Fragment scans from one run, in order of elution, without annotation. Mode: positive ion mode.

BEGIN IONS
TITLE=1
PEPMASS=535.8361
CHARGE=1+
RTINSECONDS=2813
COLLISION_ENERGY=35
423.7949 100
311.9503 66
519.5296 61
517.3911 45
377.8463 37
526.2184 28
348.1624 26
443.3696 24
266.2003 23
494.0436 20
476.4112 18
505.3015 16
518.3231 14
294.0057 10
494.9070 10
521.0745 10
253.7291 9
333.8289 8
END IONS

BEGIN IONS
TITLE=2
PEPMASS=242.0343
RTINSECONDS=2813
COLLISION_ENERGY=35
200.8835 100
213.8233 15
221.2085 11
223.1163 10
224.0810 9
210.0924 5
225.0399 4
215.1667 4
154.1750 3
END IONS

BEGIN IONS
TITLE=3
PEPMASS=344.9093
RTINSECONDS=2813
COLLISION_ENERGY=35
326.1101 100
327.2086 76
281.3245 32
309.1297 20
299.1485 18
304.3307 17
233.1619 14
191.0330 14
322.0111 12
247.1450 11
298.1968 11
252.7532 11
313.2410 10
231.1808 9
307.8863 7
291.3290 7
237.0560 6
283.1943 6
END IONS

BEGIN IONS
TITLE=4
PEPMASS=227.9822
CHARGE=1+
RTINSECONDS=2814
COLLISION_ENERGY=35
186.9442 100
210.2220 2
END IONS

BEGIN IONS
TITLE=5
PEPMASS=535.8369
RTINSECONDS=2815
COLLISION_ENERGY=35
423.9661 100
497.5961 88
517.5906 72
514.9857 35
377.9423 33
281.0720 22
459.1176 20
453.4063 19
518.2167 17
503.7472 16
499.7870 16
253.2566 14
498.7333 13
473.1100 13
311.9715 13
494.0484 10
494.9268 10
392.0588 10
END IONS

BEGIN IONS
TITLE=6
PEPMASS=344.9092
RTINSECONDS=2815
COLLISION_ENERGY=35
326.3662 100
301.1856 72
303.3308 63
327.2004 54
304.0090 46
299.0588 38
308.1713 35
243.0587 23
246.1629 22
317.0824 21
288.2512 18
247.0240 17
258.9466 15
312.9653 15
193.2499 14
218.9934 13
263.1591 13
83.9922 13
END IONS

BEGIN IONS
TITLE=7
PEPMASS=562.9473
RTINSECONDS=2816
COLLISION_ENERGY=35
545.0066 100
429.3654 81
554.6757 74
263.0744 66
549.7962 38
531.0495 33
311.2095 32
526.5023 27
525.5108 21
510.2923 15
544.0530 15
411.2430 15
435.2581 14
400.8873 8
END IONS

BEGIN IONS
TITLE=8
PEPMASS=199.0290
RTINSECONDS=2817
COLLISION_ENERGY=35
157.8553 100
181.0385 82
163.1624 24
110.9969 18
99.9833 18
82.9389 17
107.0736 14
108.9297 11
171.0002 10
94.9247 10
67.0618 9
83.9773 9
111.8508 9
86.9338 7
125.0885 6
71.0709 6
68.9519 6
80.9651 5
END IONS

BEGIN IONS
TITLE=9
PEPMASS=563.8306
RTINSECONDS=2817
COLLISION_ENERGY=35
526.6297 100
545.1414 96
539.7336 72
546.6711 64
528.1689 60
523.8161 60
504.3433 47
171.8875 43
548.0457 33
309.3338 23
447.2823 20
268.9342 16
448.9973 15
518.1003 13
515.8511 12
493.3699 12
359.7185 8
END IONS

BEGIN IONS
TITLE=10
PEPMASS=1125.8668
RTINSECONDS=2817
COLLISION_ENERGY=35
905.1241 100
END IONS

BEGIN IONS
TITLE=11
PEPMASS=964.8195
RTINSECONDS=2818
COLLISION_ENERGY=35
949.0249 100
946.9627 89
712.1597 44
846.7571 20
924.5540 16
810.8705 8
END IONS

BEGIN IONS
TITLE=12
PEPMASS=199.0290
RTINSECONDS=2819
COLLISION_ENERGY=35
181.1029 100
157.9476 59
121.0675 23
106.9898 21
110.9655 20
138.9469 20
93.0344 12
156.0007 11
81.0293 10
83.0198 9
128.0499 9
68.9402 7
134.9424 7
95.0341 7
133.0934 7
125.0743 6
157.2047 6
175.9135 5
END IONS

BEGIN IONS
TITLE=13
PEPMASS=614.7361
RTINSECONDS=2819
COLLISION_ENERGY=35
596.9462 100
586.7298 82
553.0007 54
538.0733 54
596.1141 53
344.9446 49
605.3386 48
522.9673 46
567.8788 39
446.6543 32
411.1796 12
END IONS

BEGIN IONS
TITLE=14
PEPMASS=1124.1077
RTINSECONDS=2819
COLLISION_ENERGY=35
892.0482 100
1042.1494 66
1105.8577 54
510.1026 49
998.1755 47
844.8281 44
END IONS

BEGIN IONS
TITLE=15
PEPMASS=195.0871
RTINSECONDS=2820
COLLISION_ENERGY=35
137.8895 100
154.0193 19
177.0853 18
151.1140 8
133.0461 4
153.1105 4
181.0035 4
84.9474 4
99.0104 3
139.0015 3
167.1944 3
163.0800 3
149.1354 2
END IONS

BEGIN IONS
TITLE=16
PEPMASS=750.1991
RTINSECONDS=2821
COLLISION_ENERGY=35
695.2349 100
736.5710 59
731.8686 32
741.8497 31
704.1328 30
732.7117 29
719.1663 24
630.5511 22
711.9833 13
733.7385 13
660.6358 7
307.7135 4
END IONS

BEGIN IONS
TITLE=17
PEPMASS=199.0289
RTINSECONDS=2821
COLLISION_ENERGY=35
181.0279 100
157.8676 92
97.0087 38
121.0183 19
179.9932 18
106.9337 15
94.9377 15
110.9655 13
139.1688 9
163.0952 9
114.0742 9
81.0082 8
182.0134 8
186.8988 7
152.9402 6
170.9401 6
141.9072 6
125.0223 5
END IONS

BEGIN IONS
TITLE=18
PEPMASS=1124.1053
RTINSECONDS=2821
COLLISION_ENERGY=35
1039.4337 100
1096.4854 85
645.3275 42
881.2322 42
1105.8348 32
893.2803 18
566.2488 16
890.3157 13
END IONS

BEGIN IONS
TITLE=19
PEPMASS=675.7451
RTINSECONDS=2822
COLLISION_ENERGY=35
634.9833 100
657.0403 69
604.4105 32
617.9077 27
241.1162 22
609.2680 21
391.3713 18
577.4880 14
524.0396 12
END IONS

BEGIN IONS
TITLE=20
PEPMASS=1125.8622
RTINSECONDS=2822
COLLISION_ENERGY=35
995.1200 100
END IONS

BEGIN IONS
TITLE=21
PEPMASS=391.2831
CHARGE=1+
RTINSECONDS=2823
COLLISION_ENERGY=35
149.0425 100
261.7054 49
150.0227 44
374.9910 40
280.1038 39
300.9052 37
167.0949 32
374.1560 22
329.1109 18
270.9050 15
279.1577 15
332.6614 14
325.3473 14
335.8868 12
358.1098 10
343.1302 9
131.0677 9
310.8599 8
END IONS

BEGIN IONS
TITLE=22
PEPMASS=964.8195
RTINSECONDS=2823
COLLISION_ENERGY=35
791.3637 100
842.8187 76
910.4703 68
946.7798 37
607.9586 15
END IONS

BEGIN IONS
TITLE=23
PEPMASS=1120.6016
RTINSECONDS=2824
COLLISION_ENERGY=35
989.9951 100
1052.1058 67
1102.7101 11
958.9840 10
END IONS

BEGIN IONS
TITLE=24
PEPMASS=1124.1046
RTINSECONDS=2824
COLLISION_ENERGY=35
970.2540 100
993.2135 95
606.5806 46
1104.4509 21
END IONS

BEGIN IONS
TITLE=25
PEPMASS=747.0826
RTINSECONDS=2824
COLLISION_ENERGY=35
728.2596 100
728.9703 51
724.8961 50
619.3481 24
489.7439 14
462.7053 5
397.3759 4
END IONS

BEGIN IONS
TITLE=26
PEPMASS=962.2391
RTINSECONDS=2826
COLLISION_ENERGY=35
938.9605 100
906.6776 69
944.1369 44
935.9819 43
901.7723 27
521.3756 23
730.9594 21
896.7463 18
934.0922 11
END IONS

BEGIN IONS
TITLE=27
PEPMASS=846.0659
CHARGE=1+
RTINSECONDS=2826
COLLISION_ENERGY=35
793.0080 100
769.9974 90
740.8956 81
831.2219 63
767.8461 21
809.8077 17
718.9366 6
END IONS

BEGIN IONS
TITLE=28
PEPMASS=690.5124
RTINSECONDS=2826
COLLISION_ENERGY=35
671.8588 100
654.0503 20
348.3061 20
673.0656 6
494.9809 6
681.3709 6
END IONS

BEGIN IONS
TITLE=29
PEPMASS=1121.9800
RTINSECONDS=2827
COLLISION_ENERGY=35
990.0725 100
890.0828 39
778.1614 35
877.9431 24
778.9795 21
879.0302 20
790.3396 18
990.9365 17
1095.7258 12
410.8404 11
891.0264 10
756.1556 6
653.9035 5
870.3105 4
766.2366 4
971.0311 3
346.7380 3
786.2420 3
END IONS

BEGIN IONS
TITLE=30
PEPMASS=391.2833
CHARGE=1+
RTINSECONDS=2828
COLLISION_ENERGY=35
149.0053 100
279.9540 50
279.2651 46
166.9329 43
150.0561 39
374.0110 32
356.1723 22
261.7194 20
356.9349 20
167.9158 15
260.7502 12
126.9025 11
182.9219 10
276.0396 10
336.6686 9
360.8880 8
281.2413 8
248.8695 7
END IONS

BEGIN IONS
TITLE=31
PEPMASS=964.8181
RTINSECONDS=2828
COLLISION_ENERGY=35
899.3266 100
259.9462 69
292.0610 67
664.0817 61
947.2557 48
957.8403 40
865.4708 29
926.8732 26
910.3743 24
820.1544 16
END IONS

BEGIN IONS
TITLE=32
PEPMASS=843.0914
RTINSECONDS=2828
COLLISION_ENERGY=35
697.8059 100
769.8985 67
802.0380 59
696.4871 50
825.9366 29
817.5649 26
631.8779 26
796.5999 25
563.4030 22
263.9156 13
603.5143 5
END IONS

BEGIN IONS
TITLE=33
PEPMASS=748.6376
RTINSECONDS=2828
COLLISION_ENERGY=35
712.1439 100
687.4824 91
685.6452 90
493.3756 71
297.7298 45
676.7751 34
727.8262 26
700.7654 24
END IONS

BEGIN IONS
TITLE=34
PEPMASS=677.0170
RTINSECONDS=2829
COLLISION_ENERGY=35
659.3444 100
551.1085 13
186.8643 7
507.3710 6
END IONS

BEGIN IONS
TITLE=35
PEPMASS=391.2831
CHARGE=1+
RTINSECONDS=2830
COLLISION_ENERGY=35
280.0946 100
148.8789 74
368.7504 67
374.8914 45
150.1433 32
361.0587 24
166.9286 23
325.2366 19
310.7142 15
228.8908 9
301.9408 7
211.1042 6
END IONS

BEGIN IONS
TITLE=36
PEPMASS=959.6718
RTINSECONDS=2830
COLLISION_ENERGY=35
894.0707 100
895.8278 90
942.7313 83
443.7512 33
306.3769 19
END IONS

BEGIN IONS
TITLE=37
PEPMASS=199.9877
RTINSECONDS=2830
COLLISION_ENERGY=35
158.8487 100
182.1334 5
124.0433 4
164.1850 4
138.1108 3
80.9113 2
101.1275 2
END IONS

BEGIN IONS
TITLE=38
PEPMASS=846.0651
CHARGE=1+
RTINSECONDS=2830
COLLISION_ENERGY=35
827.5205 100
795.8209 95
807.8829 68
263.2809 52
839.7614 30
693.0836 22
549.9388 10
END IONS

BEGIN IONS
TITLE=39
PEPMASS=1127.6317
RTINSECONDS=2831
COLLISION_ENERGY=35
939.6128 100
961.8080 84
END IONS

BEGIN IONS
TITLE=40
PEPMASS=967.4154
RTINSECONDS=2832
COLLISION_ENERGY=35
824.2936 100
905.7733 71
857.2975 69
901.8870 57
940.7747 30
265.0834 24
896.6061 23
904.1848 19
948.8977 17
711.5318 16
933.5584 16
755.7244 15
946.2512 13
309.3424 11
END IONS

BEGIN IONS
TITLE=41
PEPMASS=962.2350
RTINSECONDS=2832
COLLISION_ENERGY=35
925.5406 100
803.6089 84
944.4189 44
518.8488 19
END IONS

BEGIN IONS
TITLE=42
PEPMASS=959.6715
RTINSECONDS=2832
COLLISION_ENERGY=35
918.1566 100
772.0400 64
919.4957 58
940.4462 49
926.8271 49
903.5919 23
892.7962 19
817.6876 11
END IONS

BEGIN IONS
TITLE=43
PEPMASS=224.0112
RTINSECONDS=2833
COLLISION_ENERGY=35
182.9420 100
207.1236 24
200.8578 7
206.0546 7
168.0294 2
END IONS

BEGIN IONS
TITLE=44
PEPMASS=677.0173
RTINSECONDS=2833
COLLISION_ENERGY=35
427.1781 100
207.9875 84
640.0766 65
658.1535 64
473.9789 56
584.9933 45
642.1299 36
285.0818 22
575.1984 19
485.1392 15
615.9045 10
631.5514 10
431.0360 8
END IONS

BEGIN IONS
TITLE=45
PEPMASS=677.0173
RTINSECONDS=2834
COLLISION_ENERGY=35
398.4247 100
598.4847 75
655.5098 68
522.7497 65
651.2235 51
361.2156 46
658.4139 43
334.1149 38
550.9803 17
630.0977 9
END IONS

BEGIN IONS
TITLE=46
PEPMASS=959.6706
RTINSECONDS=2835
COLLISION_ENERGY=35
808.9720 100
940.9065 65
923.6501 65
817.3712 46
577.4836 36
928.0535 21
905.1445 12
END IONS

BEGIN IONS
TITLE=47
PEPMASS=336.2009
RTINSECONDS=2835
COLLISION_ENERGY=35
319.0450 100
318.2148 32
300.9120 30
292.1070 16
251.2471 16
260.8913 13
287.1102 10
155.0752 9
123.0813 9
178.8208 9
219.0397 8
283.1882 8
327.3547 7
236.1648 6
273.1140 5
295.3615 5
252.0875 5
199.0490 5
END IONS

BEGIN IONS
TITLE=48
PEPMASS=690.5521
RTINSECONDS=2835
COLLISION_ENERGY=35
672.0484 100
605.1732 47
641.5139 41
623.9122 28
386.9947 23
653.3543 21
495.4946 18
355.3116 18
573.0726 13
672.9574 7
END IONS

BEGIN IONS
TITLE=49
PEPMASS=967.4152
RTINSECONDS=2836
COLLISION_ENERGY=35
905.9664 100
901.4224 75
935.2014 63
619.6409 61
729.7813 29
920.5535 18
894.0579 17
542.2161 15
932.7051 14
END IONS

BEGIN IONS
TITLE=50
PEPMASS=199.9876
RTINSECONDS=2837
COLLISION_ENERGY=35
158.9058 100
181.8626 6
181.1901 5
179.0304 4
83.0404 3
164.1036 3
183.1733 3
157.9401 3
142.9442 3
83.9444 3
140.1858 2
138.9020 2
172.0527 2
END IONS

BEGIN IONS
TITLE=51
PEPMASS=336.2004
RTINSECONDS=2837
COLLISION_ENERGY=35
318.9377 100
318.0437 24
300.9149 20
251.2026 16
169.1431 16
276.2550 12
295.1545 11
243.0447 11
313.7297 9
156.8667 9
154.8593 9
123.0051 7
300.0247 7
236.8223 5
291.2435 4
305.3213 3
269.0865 3
289.9373 3
END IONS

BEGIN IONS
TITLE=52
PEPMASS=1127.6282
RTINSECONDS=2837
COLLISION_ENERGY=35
797.0891 100
671.6836 94
1108.6970 23
END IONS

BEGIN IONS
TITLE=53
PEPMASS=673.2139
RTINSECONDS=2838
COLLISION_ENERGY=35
655.3351 100
664.4059 64
569.3719 60
342.7896 58
618.3133 45
629.5674 41
642.3974 38
585.0460 31
637.5179 27
458.3527 26
636.5450 13
626.0786 13
END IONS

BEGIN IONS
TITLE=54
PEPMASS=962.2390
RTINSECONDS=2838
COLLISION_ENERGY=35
646.1757 100
925.2298 68
836.8641 55
401.8712 25
END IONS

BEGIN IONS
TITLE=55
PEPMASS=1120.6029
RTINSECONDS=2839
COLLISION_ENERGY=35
643.3314 100
766.8508 55
990.3495 52
1102.6206 43
890.0801 25
953.9948 23
874.6758 14
END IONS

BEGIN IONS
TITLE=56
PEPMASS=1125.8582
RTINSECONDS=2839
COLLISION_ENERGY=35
733.7269 100
1094.9534 50
1095.9258 27
991.9409 20
297.8081 14
END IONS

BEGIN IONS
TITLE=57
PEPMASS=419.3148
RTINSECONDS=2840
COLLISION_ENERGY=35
401.2337 100
410.0777 46
275.0348 39
383.1681 31
279.1382 27
378.1128 26
300.2145 14
375.2333 13
402.0257 13
295.6917 12
274.3254 10
338.0937 4
END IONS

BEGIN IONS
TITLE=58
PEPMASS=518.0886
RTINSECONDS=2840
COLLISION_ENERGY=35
500.0596 100
260.0056 68
412.7034 59
453.7539 44
416.1799 44
501.0983 41
471.9650 30
457.7641 28
192.8480 25
240.9124 24
436.1993 24
250.8355 19
265.1205 13
381.3101 12
474.6615 6
END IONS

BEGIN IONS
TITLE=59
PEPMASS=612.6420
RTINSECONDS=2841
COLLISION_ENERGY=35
594.4492 100
558.2447 20
545.8279 16
548.9050 14
463.8531 9
576.0341 9
585.7977 9
514.1281 6
371.6864 4
571.7407 4
213.9028 3
END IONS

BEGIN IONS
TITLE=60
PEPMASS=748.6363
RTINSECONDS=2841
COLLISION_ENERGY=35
551.5323 100
610.3287 66
737.7208 62
702.6497 50
705.4371 48
729.7967 33
703.8641 15
701.2770 10
END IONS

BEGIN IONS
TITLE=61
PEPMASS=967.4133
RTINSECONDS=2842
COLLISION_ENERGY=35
933.1929 100
936.1036 97
924.5465 86
945.2232 55
441.4552 32
END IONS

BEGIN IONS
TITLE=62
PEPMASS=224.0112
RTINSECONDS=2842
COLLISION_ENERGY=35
182.8135 100
207.0157 27
200.7636 7
178.1428 5
178.8688 3
165.9346 2
203.0645 2
END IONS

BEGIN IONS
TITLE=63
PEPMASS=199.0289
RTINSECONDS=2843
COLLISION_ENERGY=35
158.0289 100
181.0597 55
96.8775 40
111.0455 36
153.1541 26
163.1360 26
82.9223 25
78.9476 21
180.1941 18
100.0853 16
155.0905 14
57.9429 12
125.0574 12
142.9140 11
86.1043 11
165.0818 11
93.0006 11
101.0792 10
END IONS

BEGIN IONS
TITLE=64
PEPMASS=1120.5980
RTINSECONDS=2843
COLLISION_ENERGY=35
989.8795 100
680.4365 50
688.7735 24
END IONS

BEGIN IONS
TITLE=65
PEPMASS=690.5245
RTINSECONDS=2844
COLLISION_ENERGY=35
232.3688 100
END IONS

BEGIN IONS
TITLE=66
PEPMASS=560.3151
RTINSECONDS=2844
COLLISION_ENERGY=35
543.2039 100
542.2062 95
522.0418 48
531.6326 44
516.4811 38
524.2068 37
456.8939 27
487.7310 18
430.6995 16
518.8004 16
545.0286 14
489.9487 12
541.3230 12
375.0988 11
514.8054 8
255.1181 6
END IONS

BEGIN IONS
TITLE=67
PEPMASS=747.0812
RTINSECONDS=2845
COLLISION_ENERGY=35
710.8034 100
404.3696 79
728.8866 59
224.7523 33
514.1433 22
END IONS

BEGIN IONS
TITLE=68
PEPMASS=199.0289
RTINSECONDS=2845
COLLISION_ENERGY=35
181.1048 100
157.9853 79
135.1060 24
125.0434 20
83.0263 19
99.9846 17
95.0106 16
120.9310 16
80.9749 15
110.9432 14
92.9801 13
162.9777 12
97.9559 10
141.9783 9
126.1105 9
153.0563 9
129.1239 9
68.9690 8
END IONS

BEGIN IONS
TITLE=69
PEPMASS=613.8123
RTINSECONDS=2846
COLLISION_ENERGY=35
595.0247 100
596.1183 76
591.8023 53
401.9905 46
524.6462 34
497.0358 30
358.1193 22
454.7990 19
188.0231 18
566.2411 16
512.9586 15
571.5294 13
540.9052 11
557.1827 9
END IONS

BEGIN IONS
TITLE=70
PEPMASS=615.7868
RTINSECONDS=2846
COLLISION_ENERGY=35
506.8950 100
608.8555 76
477.6016 61
362.6752 45
END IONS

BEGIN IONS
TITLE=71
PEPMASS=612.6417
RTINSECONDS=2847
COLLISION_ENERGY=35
593.1943 100
576.0681 87
604.0881 85
522.6560 73
594.0231 47
358.2120 36
465.0341 35
583.8088 31
496.2755 30
302.0262 27
349.2173 25
594.9635 20
572.0565 18
357.1383 15
469.2357 11
402.8915 10
END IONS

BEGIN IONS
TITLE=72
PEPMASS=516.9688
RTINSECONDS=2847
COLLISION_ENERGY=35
499.0596 100
482.5023 40
458.1456 19
505.8325 15
471.1094 13
311.2205 13
499.9585 11
460.3493 10
416.4572 9
246.2826 6
504.9199 4
END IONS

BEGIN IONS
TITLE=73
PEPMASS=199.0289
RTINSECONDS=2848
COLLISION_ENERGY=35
157.9261 100
181.2250 51
163.1746 35
110.9512 29
121.0194 27
96.9246 23
114.0702 19
127.9591 18
80.9981 14
123.9376 13
134.9740 12
85.9051 11
99.8552 11
84.9861 10
156.1285 10
163.9489 7
190.1117 7
98.0728 6
END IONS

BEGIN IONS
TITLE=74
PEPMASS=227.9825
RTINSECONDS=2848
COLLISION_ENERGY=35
186.9904 100
210.1621 8
211.2088 4
168.1616 3
204.9801 3
182.0751 2
157.8323 2
END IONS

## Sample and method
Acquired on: LTQ-FT (Thermo Fisher Scientific)
This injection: a blank or control run
Title: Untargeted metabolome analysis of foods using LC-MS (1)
